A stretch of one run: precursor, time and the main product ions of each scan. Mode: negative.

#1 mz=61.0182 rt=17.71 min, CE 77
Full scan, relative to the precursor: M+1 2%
60.9932 1, 61.0182 100

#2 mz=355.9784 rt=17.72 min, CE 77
61.9885 100, 149.1417 23, 151.8661 26, 337.8606 25

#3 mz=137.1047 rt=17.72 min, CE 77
60.9216 18, 69.9422 21, 94.9810 24, 104.9894 20, 137.1047 100

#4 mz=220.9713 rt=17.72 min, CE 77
60.8298 39, 69.6330 38, 178.9845 100

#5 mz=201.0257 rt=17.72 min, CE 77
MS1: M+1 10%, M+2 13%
59.0139 100, 157.0363 7, 201.0252 7

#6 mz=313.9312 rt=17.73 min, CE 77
50.8224 8, 59.0525 7, 61.9885 100, 102.7673 7, 127.4868 11, 285.4684 8

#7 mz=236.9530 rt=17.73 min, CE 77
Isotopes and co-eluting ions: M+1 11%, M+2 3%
99.9259 34, 116.9286 100, 194.9824 14, 202.8001 6

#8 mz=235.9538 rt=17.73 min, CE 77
59.0140 100, 62.6827 90, 67.8492 72, 100.4840 76, 102.9124 71, 172.7712 76, 187.5145 83, 190.7730 81, 204.5016 68

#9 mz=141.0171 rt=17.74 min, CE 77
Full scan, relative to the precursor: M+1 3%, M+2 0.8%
59.0140 100

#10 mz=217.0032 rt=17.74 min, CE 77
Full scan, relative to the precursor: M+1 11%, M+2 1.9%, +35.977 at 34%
59.0139 100, 82.0280 5, 174.9935 35, 203.7952 6, 217.0034 6

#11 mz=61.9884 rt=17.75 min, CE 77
45.9935 6, 61.9885 100

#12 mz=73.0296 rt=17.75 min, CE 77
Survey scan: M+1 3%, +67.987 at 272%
51.3916 6, 73.0296 100

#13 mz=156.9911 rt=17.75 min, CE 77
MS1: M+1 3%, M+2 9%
59.0140 100, 59.0747 10, 135.0126 9

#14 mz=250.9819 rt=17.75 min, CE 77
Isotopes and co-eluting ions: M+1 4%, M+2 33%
50.1366 100, 143.9510 100

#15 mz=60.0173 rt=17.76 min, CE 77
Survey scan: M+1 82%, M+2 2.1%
60.0173 100

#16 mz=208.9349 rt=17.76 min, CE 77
54.9282 84, 75.6054 98, 149.9589 87, 204.9247 100

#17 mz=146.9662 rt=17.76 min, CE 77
41.5679 4, 42.9990 4, 45.9937 5, 61.9884 100, 109.2372 4

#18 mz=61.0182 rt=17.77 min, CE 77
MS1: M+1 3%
60.9933 1, 61.0182 100

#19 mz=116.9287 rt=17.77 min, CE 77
45.1689 2, 48.5145 2, 64.3495 2, 73.0295 7, 77.6320 2, 87.5979 2, 99.9258 33, 116.9287 100

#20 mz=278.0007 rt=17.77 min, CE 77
55.5992 84, 61.9515 91, 87.7154 100

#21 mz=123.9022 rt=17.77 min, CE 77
40.0164 7, 79.9989 8, 94.0299 11, 123.9022 100

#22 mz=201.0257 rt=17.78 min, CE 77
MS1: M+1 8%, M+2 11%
59.0139 100, 157.0364 6, 201.0263 8

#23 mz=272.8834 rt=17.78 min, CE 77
76.9703 5, 99.9260 35, 116.9288 100, 272.8835 15

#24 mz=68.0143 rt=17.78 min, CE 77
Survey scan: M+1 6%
50.0037 54, 68.0143 100

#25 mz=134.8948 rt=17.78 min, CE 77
63.3594 9, 64.6115 8, 94.3253 8, 99.9263 17, 119.4978 7, 134.8949 100

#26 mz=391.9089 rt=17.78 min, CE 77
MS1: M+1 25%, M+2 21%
53.6413 66, 54.1201 77, 61.9885 100, 103.9961 71, 116.3804 82, 121.1773 85, 220.5058 80, 305.5503 86, 314.5161 74

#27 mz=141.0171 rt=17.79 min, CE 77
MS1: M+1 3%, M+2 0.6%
59.0140 100

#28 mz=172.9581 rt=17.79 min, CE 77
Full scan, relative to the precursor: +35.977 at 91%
76.9702 29, 136.9368 6, 154.9476 100, 172.9583 7

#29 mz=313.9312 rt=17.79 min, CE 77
61.9885 100, 107.0004 9, 128.9194 11, 133.6738 12

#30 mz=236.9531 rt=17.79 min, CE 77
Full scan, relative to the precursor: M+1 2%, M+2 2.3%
99.9262 32, 99.9337 6, 116.9287 100, 180.9970 7, 194.9832 9

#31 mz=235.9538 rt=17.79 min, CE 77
116.3893 97, 127.5630 100, 127.6871 72

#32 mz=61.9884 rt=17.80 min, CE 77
45.9935 7, 61.9885 100

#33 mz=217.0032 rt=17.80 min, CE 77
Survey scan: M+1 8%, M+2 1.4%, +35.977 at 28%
59.0139 100, 70.1937 6, 174.9927 25, 217.0041 9

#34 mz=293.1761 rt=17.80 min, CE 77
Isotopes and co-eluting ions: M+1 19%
72.9003 12, 118.1068 12, 192.1147 18, 220.1464 79, 221.1544 100, 236.1060 67, 274.8822 41

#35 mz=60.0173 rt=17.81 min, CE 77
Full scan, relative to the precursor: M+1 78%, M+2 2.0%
60.0173 100

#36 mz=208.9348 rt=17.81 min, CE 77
62.0905 98, 120.0026 100, 138.1467 98, 139.1440 99

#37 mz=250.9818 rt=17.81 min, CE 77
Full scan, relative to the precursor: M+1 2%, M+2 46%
55.7590 82, 66.4699 79, 72.5177 80, 78.9663 84, 141.4177 82, 148.6407 100, 233.8087 80

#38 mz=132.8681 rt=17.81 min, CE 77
71.0139 52, 115.0041 72, 132.8680 100

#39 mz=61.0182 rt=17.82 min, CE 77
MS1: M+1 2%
61.0182 100

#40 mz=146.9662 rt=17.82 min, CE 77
46.7761 4, 61.9885 100

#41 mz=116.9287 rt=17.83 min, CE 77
66.0639 2, 73.0297 5, 74.0936 2, 99.9261 35, 116.9288 100

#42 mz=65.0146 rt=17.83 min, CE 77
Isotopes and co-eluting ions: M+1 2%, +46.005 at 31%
49.5649 3, 65.0146 100

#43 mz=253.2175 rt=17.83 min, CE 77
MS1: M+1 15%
59.4177 17, 63.8326 17, 80.3425 18, 102.1895 16, 115.6545 16, 143.2326 18, 253.2187 100

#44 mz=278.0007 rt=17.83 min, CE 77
50.6812 94, 103.3452 82, 122.2235 93, 130.0115 91, 248.7344 100

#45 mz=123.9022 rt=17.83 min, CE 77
47.5340 9, 66.0354 11, 94.0303 12, 123.9021 100

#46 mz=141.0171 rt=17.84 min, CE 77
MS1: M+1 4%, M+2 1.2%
59.0140 100

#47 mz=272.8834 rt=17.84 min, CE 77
99.9261 29, 116.9288 100, 187.6950 4, 272.8837 12

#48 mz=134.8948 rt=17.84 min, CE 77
59.2968 6, 99.9262 12, 106.5488 6, 119.3397 6, 131.6749 6, 134.8949 100

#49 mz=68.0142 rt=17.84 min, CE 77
50.0037 61, 68.0144 100

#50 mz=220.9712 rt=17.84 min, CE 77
133.2062 44, 143.2767 41, 178.9841 100

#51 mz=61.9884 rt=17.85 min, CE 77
45.9935 7, 61.9885 100

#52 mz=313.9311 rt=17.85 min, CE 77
61.9884 100, 64.0574 7, 84.8746 9

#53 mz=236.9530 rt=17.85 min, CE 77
76.9705 6, 89.8594 6, 91.8827 6, 94.9112 8, 99.9259 29, 100.9340 8, 116.9287 100, 194.9812 6

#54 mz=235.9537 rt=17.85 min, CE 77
59.0139 100, 100.1958 49, 116.6464 61, 202.4613 66

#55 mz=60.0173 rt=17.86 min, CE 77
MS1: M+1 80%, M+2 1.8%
59.0139 1, 60.0173 100

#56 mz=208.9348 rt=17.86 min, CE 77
50.0172 82, 52.5820 91, 53.5971 86, 75.1100 76, 135.6308 100, 136.8801 81, 140.7387 86, 186.5939 89

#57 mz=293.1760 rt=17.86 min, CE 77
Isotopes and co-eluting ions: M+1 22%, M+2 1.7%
99.0419 8, 192.1161 10, 220.1477 56, 221.1549 100, 221.1794 12, 236.1053 53, 273.2921 8, 274.8817 30

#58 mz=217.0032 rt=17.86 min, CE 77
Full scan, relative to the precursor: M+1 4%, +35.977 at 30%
59.0139 100, 86.0747 7, 174.9927 28, 217.0051 8

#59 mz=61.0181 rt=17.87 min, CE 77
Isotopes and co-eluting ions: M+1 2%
60.9934 1, 61.0182 100

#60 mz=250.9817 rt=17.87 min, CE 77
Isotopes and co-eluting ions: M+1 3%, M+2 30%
50.0373 86, 51.0523 76, 67.9383 97, 77.0735 91, 85.0622 89, 87.0921 80, 90.9466 93, 91.0793 88, 94.9261 88, 107.0311 91, 122.9088 78, 140.1542 100, 167.1013 96, 175.0722 89, 176.0842 92, 183.9287 89, 205.2206 83, 213.0997 77, 219.1337 87, 220.9581 78, 244.8108 86

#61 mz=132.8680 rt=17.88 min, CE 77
71.0140 36, 115.0038 63, 130.9665 10, 132.8681 100

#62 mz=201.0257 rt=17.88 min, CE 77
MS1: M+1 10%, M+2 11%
59.0139 100, 157.0364 5, 201.0263 5

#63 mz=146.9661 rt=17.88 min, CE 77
61.9884 100

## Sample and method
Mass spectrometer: Thermo Orbitrap Exploris 240
Run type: blank
Sample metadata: material: Bacterial cells
Dataset: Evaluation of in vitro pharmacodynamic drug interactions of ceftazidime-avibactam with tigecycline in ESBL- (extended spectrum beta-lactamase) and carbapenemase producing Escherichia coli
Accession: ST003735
